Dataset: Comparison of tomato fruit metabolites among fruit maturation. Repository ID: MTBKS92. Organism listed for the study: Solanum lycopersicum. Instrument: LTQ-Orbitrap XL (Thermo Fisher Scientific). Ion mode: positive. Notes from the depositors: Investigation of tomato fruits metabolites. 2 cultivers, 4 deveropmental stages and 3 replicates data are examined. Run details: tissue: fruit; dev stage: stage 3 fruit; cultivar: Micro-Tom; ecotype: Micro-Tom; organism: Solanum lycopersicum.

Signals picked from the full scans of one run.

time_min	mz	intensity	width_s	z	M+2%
18.56	868.730	6.8e4	8	3	-
18.56	1279.121	6.5e4	8	2	-
18.56	1432.660	6.5e4	10	1	-
18.56	855.393	6.4e4	6	3	-
18.56	667.792	6.2e4	13	2	-
18.56	657.328	5.0e4	13	2	-
18.56	161.080	4.7e4	13	-	-
18.58	115.039	8.9e4	13	-	-
18.58	946.501	5.3e4	10	1	-
18.60	658.290	2.1e5	13	2	-
18.60	647.299	1.4e5	12	-	-
18.60	644.302	1.3e5	7	-	-
18.60	1351.634	6.5e4	7	2	-
18.60	459.186	4.7e4	13	-	-
18.63	610.395	1.5e5	19	1	-
18.63	399.191	1.5e5	9	1	-
18.63	344.149	7.9e4	13	-	-
18.63	586.249	5.3e4	11	-	-
18.63	1066.543	5.3e4	8	1	-
18.65	435.128	1.5e5	10	1	-
18.65	1003.403	1.4e5	10	1	-
18.65	542.288	9.7e4	10	2	-
18.65	1019.399	5.0e4	10	1	-
18.68	713.347	7.8e4	11	2	-
18.71	209.154	4.4e4	17	-	-
18.71	532.239	4.2e4	8	-	-
18.75	679.187	1.3e5	10	1	-
18.75	472.175	1.3e5	12	1	-
18.75	698.302	8.4e4	12	1	-
18.75	371.206	5.9e4	13	-	-
18.78	436.218	2.0e5	14	1	-
18.78	772.448	6.1e4	16	1	-
18.78	383.170	5.2e4	14	-	-
18.78	135.117	4.8e4	12	-	-
18.78	401.180	4.5e4	14	-	-
18.82	628.405	1.8e5	12	1	-
18.82	440.191	8.3e4	10	-	-
18.82	542.781	7.9e4	10	2	-
18.82	1246.607	7.4e4	12	1	-
18.82	623.807	5.0e4	10	2	-
18.82	650.262	4.3e4	8	2	-
18.88	806.373	6.5e4	12	2	-
18.88	740.458	4.9e4	10	-	-
18.92	934.501	9.2e4	11	1	-
18.92	695.248	4.8e4	11	-	-
18.92	830.453	4.6e4	13	-	-
18.92	968.340	4.6e4	15	1	-
18.95	517.134	2.8e5	13	1	-
18.95	652.318	7.0e4	9	2	-
18.98	499.123	1.7e5	13	1	-
18.98	534.160	4.7e4	11	-	-
19.01	1119.726	1.1e5	175	-	-
19.01	124.015	5.4e4	110	-	-
19.04	1101.696	1.5e5	599	1	-
19.07	841.351	2.3e5	9	1	10
19.07	517.275	8.3e4	11	-	-
19.07	320.186	6.3e4	11	-	-
19.07	839.335	5.8e4	13	1	-
19.10	679.187	1.4e5	11	1	-
19.13	696.213	1.1e5	11	1	-
19.16	594.400	3.6e5	11	1	6
19.16	325.113	1.6e5	13	1	-
19.16	432.347	1.3e5	13	1	-
19.16	432.698	6.4e4	11	2	-
19.16	756.453	6.0e4	11	1	-
19.16	177.034	5.1e4	106	-	-
19.19	273.076	2.2e5	14	1	-
19.19	468.270	1.5e5	13	2	-
19.19	659.325	7.8e4	9	2	-
19.22	598.249	1.2e5	11	1	-
19.22	610.395	6.0e4	14	1	-
19.22	834.407	5.6e4	166	-	-
19.25	360.108	8.7e4	11	-	-
19.28	695.293	4.8e4	11	-	-
19.31	1118.723	1.5e5	602	-	-
19.31	643.312	1.1e5	9	2	-
19.31	238.191	1.0e5	14	1	-
19.31	149.646	8.6e4	16	-	-
19.34	660.250	1.1e5	9	1	-
19.34	812.443	1.0e5	9	1	-
19.34	235.176	6.0e4	14	-	-
19.34	428.249	4.8e4	14	-	-
19.37	551.212	1.0e5	12	1	-
19.40	343.102	3.4e5	12	1	-
19.40	325.092	1.8e5	12	1	-
19.40	209.117	1.2e5	12	1	-
19.40	163.039	6.8e4	14	-	-
19.40	998.350	5.8e4	10	1	-
19.43	743.325	5.5e4	12	1	-
19.45	503.191	3.9e5	12	1	-
19.45	595.184	1.3e5	7	1	-
19.45	595.148	1.3e5	7	1	-
19.45	487.123	1.1e5	12	1	-
19.45	1189.325	8.5e4	8	1	-
19.45	317.060	7.4e4	12	2	-
19.45	505.134	6.7e4	10	-	-
19.45	1028.361	6.0e4	8	1	-
19.45	639.130	5.7e4	12	-	-
19.45	341.138	5.3e4	12	-	-
19.45	325.046	5.1e4	12	-	-
19.45	433.113	5.1e4	12	-	-
19.45	235.185	4.8e4	19	-	-
19.48	668.400	1.1e5	10	1	-
19.48	325.143	8.2e4	12	-	-
19.48	617.148	6.3e4	12	-	-
19.48	649.085	5.1e4	10	-	-
19.51	571.291	8.0e4	10	2	-
19.54	302.232	5.2e4	12	-	-
19.59	594.400	2.4e5	10	1	-
19.59	534.291	1.7e5	10	2	-
19.59	1050.548	9.8e4	10	1	-
19.59	1432.660	8.2e4	12	1	30
19.59	273.076	7.1e4	21	-	-
19.59	432.347	5.3e4	10	-	-
19.62	976.511	3.4e5	13	1	17
19.62	492.244	4.5e4	12	-	-
19.68	610.395	3.9e5	12	1	8
19.68	542.288	2.6e5	10	2	-
19.68	554.780	1.9e5	10	2	-
19.68	635.807	1.6e5	10	2	-
19.68	657.789	1.3e5	12	2	-
19.68	1066.543	1.3e5	12	1	23
19.68	459.186	1.0e5	12	1	-
19.68	487.166	8.8e4	12	-	-
19.68	1271.109	8.6e4	6	1	-
19.68	677.783	7.9e4	8	2	-
19.68	448.342	6.4e4	14	-	-
19.68	488.759	6.2e4	10	2	-
19.68	431.530	5.6e4	6	3	-
19.68	569.786	4.9e4	10	2	-
19.68	259.081	4.8e4	14	-	-
19.68	647.786	4.8e4	10	2	-
19.68	1108.554	4.7e4	8	1	-
19.71	662.262	1.7e5	10	2	-
19.71	436.856	1.2e5	8	3	-
19.71	442.180	1.1e5	10	3	-
19.71	646.798	7.7e4	10	2	-
19.71	619.208	7.1e4	12	1	-
19.71	473.754	5.2e4	12	2	-
19.71	634.395	5.0e4	12	1	-
19.71	670.788	4.9e4	12	2	-
19.71	644.297	4.3e4	8	-	-
19.71	241.071	4.3e4	16	-	-
19.71	695.248	4.2e4	10	-	-
19.73	902.384	4.7e4	9	2	-
19.76	184.667	5.4e4	11	-	-
19.76	551.294	5.0e4	11	-	-
19.76	839.335	4.9e4	22	-	-
19.79	1182.351	6.3e4	11	1	-
19.79	840.422	4.9e4	9	-	-
19.82	724.339	2.5e5	9	2	-
19.82	303.086	1.5e5	13	1	-
19.82	974.496	1.3e5	11	1	-
19.82	450.306	7.4e4	11	-	-
19.82	567.171	5.8e4	21	-	-
19.86	1007.260	5.9e4	9	2	-
19.86	163.039	4.4e4	18	-	-
19.89	665.282	1.5e5	13	1	-
19.89	816.438	5.9e4	11	1	-
19.89	645.812	4.5e4	8	-	-
19.92	625.176	1.9e5	9	1	-
19.92	507.150	1.7e5	11	1	-
19.92	712.281	1.6e5	11	1	-
19.92	325.092	1.3e5	11	-	-
19.92	1268.591	1.2e5	11	1	-
19.92	650.390	1.2e5	11	1	-
19.92	524.176	1.1e5	11	1	-
19.92	857.345	8.3e4	15	1	-
19.92	388.175	4.6e4	11	-	-
19.92	661.255	4.2e4	9	2	-
19.95	740.352	1.5e5	11	2	-
19.95	448.138	4.7e4	9	-	-
19.95	440.152	4.5e4	9	-	-
19.98	340.152	1.3e5	9	2	-
19.98	734.352	5.1e4	9	2	-
19.98	576.389	5.0e4	9	-	-
19.98	700.271	5.0e4	19	1	-
19.98	525.286	4.7e4	11	2	-
20.01	433.113	1.7e5	11	1	-
20.01	658.318	1.1e5	9	2	-
20.01	520.239	6.3e4	21	1	-
20.04	581.186	2.5e5	11	1	-
20.04	653.325	1.9e5	9	2	-
20.04	556.286	1.4e5	13	2	-
20.04	540.612	5.3e4	63	-	-
20.04	225.112	5.2e4	15	-	-
20.07	695.292	2.8e5	9	1	8
20.07	677.282	1.3e5	11	1	-
20.07	404.191	1.1e5	13	1	-
20.07	432.347	5.7e4	15	-	-
20.11	147.031	8.1e4	157	-	-
20.11	449.108	6.2e4	12	-	-
20.11	167.013	5.0e4	107	-	-
20.11	898.479	4.4e4	8	-	-
20.11	711.287	4.2e4	10	-	-
20.17	350.217	5.7e4	19	-	-
20.21	668.331	1.6e5	9	2	-
20.21	832.469	1.1e5	18	1	-
20.21	188.165	4.9e4	14	-	-
20.23	758.810	1.1e5	14	2	-
20.23	766.796	7.5e4	12	2	-
20.23	725.869	5.9e4	10	-	-
20.23	732.336	5.2e4	12	2	-
20.23	728.813	4.9e4	12	2	-
20.26	743.289	3.7e5	10	2	-
20.26	108.502	3.4e5	10	-	-
20.26	738.815	2.7e5	10	2	-
20.26	635.807	2.5e5	13	2	-
20.26	490.873	2.1e5	10	3	-
20.26	1433.162	2.1e5	7	1	-
20.26	496.198	2.0e5	10	3	-
20.26	716.833	2.0e5	12	2	-
20.26	108.613	1.7e5	10	-	-
20.26	296.270	1.7e5	19	-	-
20.26	727.824	1.7e5	10	2	-
20.26	751.814	1.1e5	10	2	-
20.26	955.442	8.2e4	7	3	-
20.26	485.548	7.9e4	13	3	-
20.26	973.414	7.8e4	7	-	-
20.26	735.811	6.6e4	10	2	-
20.26	961.787	6.2e4	7	-	-
20.26	973.749	5.9e4	8	-	-
20.26	748.819	5.7e4	10	2	-
20.26	562.286	5.5e4	8	2	-
20.26	750.821	5.1e4	8	2	-
20.26	159.185	4.4e4	7	-	-
20.26	1020.970	4.2e4	13	2	-
20.26	632.379	4.1e4	12	-	-
20.29	1350.626	3.9e5	8	2	-
20.29	282.218	2.1e5	13	1	-
20.29	513.197	1.8e5	11	1	-
20.29	922.411	6.9e4	10	3	-
20.29	725.375	4.6e4	10	2	-
20.29	974.083	4.5e4	7	-	-
20.29	553.280	4.4e4	7	-	-
20.31	619.208	2.5e5	13	1	-
20.31	1106.538	1.5e5	11	1	-
20.31	900.752	8.1e4	10	3	-
20.31	918.390	5.5e4	6	3	-
20.31	198.831	5.0e4	8	-	-
20.31	406.725	4.3e4	10	-	-
20.34	458.158	3.5e5	14	-	-
20.34	661.255	2.9e5	11	2	-
20.34	652.318	2.8e5	16	2	-
20.34	553.773	2.8e5	10	2	-
20.34	634.799	2.2e5	10	2	-
20.34	830.454	2.1e5	18	1	-
20.34	974.496	2.0e5	10	1	-
20.34	441.508	1.9e5	13	3	-
20.34	656.781	1.9e5	10	2	-
20.34	676.775	1.4e5	10	2	-
20.34	645.790	1.3e5	11	2	-
20.34	140.955	1.3e5	10	-	-
20.34	487.751	1.1e5	13	2	-
20.34	669.781	1.0e5	10	2	-
20.34	568.778	9.5e4	10	2	-
20.34	241.071	8.3e4	13	-	-
20.34	141.067	8.2e4	8	-	-
20.34	646.778	7.0e4	8	2	-
20.34	864.035	6.4e4	6	3	-
20.34	684.761	6.3e4	13	2	-
20.34	430.858	6.2e4	10	3	-
20.34	846.397	6.2e4	8	3	-
20.34	653.777	6.1e4	16	2	-
20.37	436.184	2.1e5	10	3	-
20.37	472.746	9.7e4	11	2	-
20.37	852.410	9.5e4	8	3	-
20.37	534.292	4.9e4	13	-	-
20.42	1284.607	7.6e4	10	2	-
20.42	863.086	6.6e4	11	3	-
20.42	1048.533	5.7e4	10	1	-
20.45	533.283	3.6e5	10	2	-
20.45	563.795	2.3e5	8	-	-
20.45	828.438	1.1e5	14	1	-
20.45	430.331	1.0e5	10	-	-
20.45	564.296	6.0e4	8	-	-
20.48	650.812	1.7e5	10	2	-
20.48	446.859	1.5e5	8	3	-
20.48	873.089	1.3e5	6	3	-
20.48	388.175	1.1e5	10	-	-
20.48	1301.119	1.1e5	6	-	-
20.48	672.794	1.1e5	10	-	-
20.48	452.183	8.6e4	8	3	-
20.48	867.414	7.3e4	6	1	-
20.48	868.083	6.9e4	6	-	-
20.48	649.219	6.5e4	8	-	-
20.48	685.793	6.1e4	8	2	-
20.48	451.123	4.9e4	10	-	-
20.48	441.534	4.4e4	6	3	-
20.50	677.268	1.5e5	10	2	-
20.50	661.803	7.7e4	10	2	-
20.50	731.328	6.3e4	8	2	-
20.50	692.788	5.9e4	10	2	-
20.50	662.791	5.6e4	6	2	-
20.50	540.947	4.4e4	128	-	-
20.53	994.522	3.4e5	8	1	15
20.53	568.239	2.0e5	9	1	-
20.53	685.197	1.4e5	8	1	-
20.53	209.117	1.1e5	9	-	-
20.53	549.296	1.0e5	8	2	-
20.53	496.239	5.7e4	8	-	-
20.53	551.213	5.3e4	6	-	-
20.53	864.086	4.5e4	10	-	-
20.55	1286.113	1.7e5	14	1	-
20.55	671.268	1.7e5	6	2	-
20.55	1286.617	1.3e5	9	-	-
20.55	442.859	1.3e5	6	-	-
20.55	416.738	8.4e4	7	-	-
20.55	626.244	8.2e4	7	-	-
20.55	578.791	6.1e4	6	-	-
20.55	857.744	6.0e4	14	3	-
20.55	290.142	5.6e4	10	-	-
20.55	1080.559	5.4e4	9	-	-
20.55	564.789	5.4e4	6	-	-
20.58	1289.119	2.6e5	6	-	-
20.58	198.834	1.1e5	24	-	-
20.58	859.422	1.1e5	7	-	-
20.58	875.068	9.4e4	8	-	-
20.58	497.764	8.8e4	9	-	-
20.60	853.414	3.1e5	18	3	-
20.60	918.506	2.5e5	11	1	-
20.60	327.387	1.2e5	4	-	-
20.60	431.864	1.0e5	31	-	-
20.62	577.355	1.4e5	7	-	-
20.62	1277.277	1.4e5	10	-	-
20.62	479.432	7.2e4	8	-	-
20.65	900.495	3.6e5	7	1	-
20.65	814.415	2.0e5	10	-	-
20.65	1270.706	1.7e5	11	-	-
20.65	1270.492	1.5e5	15	1	-
20.65	814.510	1.4e5	24	-	-
20.65	189.741	1.3e5	14	-	-
20.65	641.550	1.2e5	20	2	-
20.65	793.389	1.2e5	11	-	-
20.65	577.284	1.1e5	4	-	-
20.65	644.288	1.0e5	21	2	-
20.65	754.425	1.0e5	10	-	-
20.65	1270.850	9.8e4	15	3	-
20.65	815.501	9.2e4	18	-	-
20.65	793.724	8.1e4	15	-	-
20.65	671.791	7.7e4	7	-	-
20.65	1270.997	7.7e4	13	2	-
20.65	189.764	6.8e4	27	-	-
20.65	936.516	5.1e4	10	-	-
20.65	1281.187	4.2e4	8	-	-
20.67	554.288	3.5e5	8	-	-
20.67	946.501	3.0e5	18	1	28
20.67	241.071	2.9e5	22	-	-
20.67	472.342	2.7e5	8	-	-
20.67	856.061	2.3e5	21	-	-
20.67	1189.580	2.0e5	10	2	-
20.67	815.489	1.3e5	22	-	-
20.67	198.076	1.1e5	15	-	-
20.67	644.345	1.1e5	10	-	-
20.67	198.848	1.1e5	14	-	-
20.67	966.937	1.0e5	8	-	-
20.67	570.789	1.0e5	22	-	-
20.67	803.727	9.9e4	8	-	-
20.67	577.308	9.8e4	7	3	-
20.67	189.751	9.3e4	24	-	-
20.67	644.856	9.1e4	8	-	-
20.67	648.287	8.6e4	11	1	-
20.67	326.011	8.5e4	8	-	-
20.67	327.117	7.1e4	22	-	-
20.67	123.173	7.0e4	13	-	-
20.67	189.775	6.7e4	21	-	-
20.67	589.197	6.2e4	6	-	-
20.67	198.856	6.1e4	18	-	-
20.67	260.222	6.0e4	8	-	-
20.67	189.706	5.8e4	26	-	-
20.67	170.008	5.3e4	13	-	-
20.67	270.097	5.0e4	20	-	-
20.67	189.783	4.9e4	15	-	-
20.67	198.828	4.9e4	21	-	-
20.67	198.821	4.7e4	11	-	-
20.69	663.267	3.6e5	28	-	-
20.69	1138.564	3.6e5	20	1	19
20.69	570.287	3.3e5	22	-	-
20.69	678.285	2.1e5	28	1	-
20.69	317.653	2.0e5	15	-	-
20.69	327.367	2.0e5	11	-	-
20.69	701.828	1.8e5	8	-	-
20.69	189.737	1.7e5	15	-	-
20.69	189.734	1.6e5	18	-	-
20.69	203.615	1.5e5	21	-	-
20.69	644.302	1.5e5	13	2	-
20.69	577.369	1.5e5	10	-	-
20.69	198.835	1.5e5	10	-	-
20.69	317.903	1.4e5	15	-	-
20.69	577.412	1.3e5	11	-	-
20.69	355.160	1.3e5	17	-	-
20.69	198.839	1.2e5	22	-	-
20.69	577.465	1.1e5	10	-	-
20.69	472.244	1.1e5	15	-	-
20.69	198.841	1.1e5	24	-	-
20.69	189.725	1.0e5	24	-	-
20.69	189.748	9.9e4	24	-	-
20.69	189.728	9.8e4	10	-	-
20.69	328.008	9.7e4	7	-	-
20.69	189.759	9.5e4	24	-	-
